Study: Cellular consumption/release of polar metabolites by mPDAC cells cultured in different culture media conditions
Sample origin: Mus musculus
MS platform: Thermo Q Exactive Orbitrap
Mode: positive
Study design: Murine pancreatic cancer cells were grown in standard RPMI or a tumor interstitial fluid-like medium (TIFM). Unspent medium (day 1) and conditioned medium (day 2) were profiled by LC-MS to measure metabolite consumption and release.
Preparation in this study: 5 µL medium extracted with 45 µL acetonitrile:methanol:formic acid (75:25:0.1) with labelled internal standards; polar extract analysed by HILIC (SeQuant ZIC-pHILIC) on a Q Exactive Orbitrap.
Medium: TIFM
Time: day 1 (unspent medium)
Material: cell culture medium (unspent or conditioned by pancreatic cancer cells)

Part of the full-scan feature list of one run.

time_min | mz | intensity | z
8.02 | 119.328 | 1.7e5 | -
8.02 | 638.340 | 1.7e5 | -
8.02 | 287.221 | 1.6e5 | -
8.02 | 221.040 | 1.5e5 | -
8.02 | 79.115 | 1.5e5 | -
8.02 | 98.824 | 1.3e5 | -
8.02 | 74.540 | 1.2e5 | -
8.02 | 89.217 | 1.2e5 | -
8.02 | 158.611 | 1.2e5 | -
8.02 | 94.786 | 1.2e5 | -
8.02 | 71.073 | 1.2e5 | -
8.02 | 94.340 | 1.2e5 | -
8.02 | 85.209 | 9.8e4 | -
8.02 | 74.220 | 9.5e4 | -
8.04 | 159.524 | 4.5e5 | -
8.04 | 523.458 | 2.3e5 | -
8.04 | 340.995 | 2.1e5 | -
8.04 | 136.107 | 2.0e5 | -
8.04 | 192.272 | 2.0e5 | -
8.04 | 469.815 | 1.9e5 | -
8.04 | 206.232 | 1.8e5 | -
8.04 | 165.625 | 1.6e5 | -
8.04 | 384.586 | 1.5e5 | -
8.04 | 99.431 | 1.5e5 | -
8.04 | 211.764 | 1.4e5 | -
8.04 | 74.852 | 1.3e5 | -
8.04 | 81.207 | 1.3e5 | -
8.04 | 73.075 | 1.3e5 | -
8.04 | 85.202 | 1.2e5 | -
8.04 | 85.205 | 1.1e5 | -
8.04 | 102.385 | 1.1e5 | -
8.04 | 73.610 | 1.1e5 | -
8.04 | 80.151 | 1.0e5 | -
8.04 | 81.563 | 1.0e5 | -
8.04 | 71.804 | 9.9e4 | -
8.04 | 78.099 | 9.8e4 | -
8.06 | 332.176 | 5.8e5 | -
8.06 | 237.197 | 4.0e5 | -
8.06 | 333.170 | 3.2e5 | -
8.06 | 121.106 | 3.1e5 | -
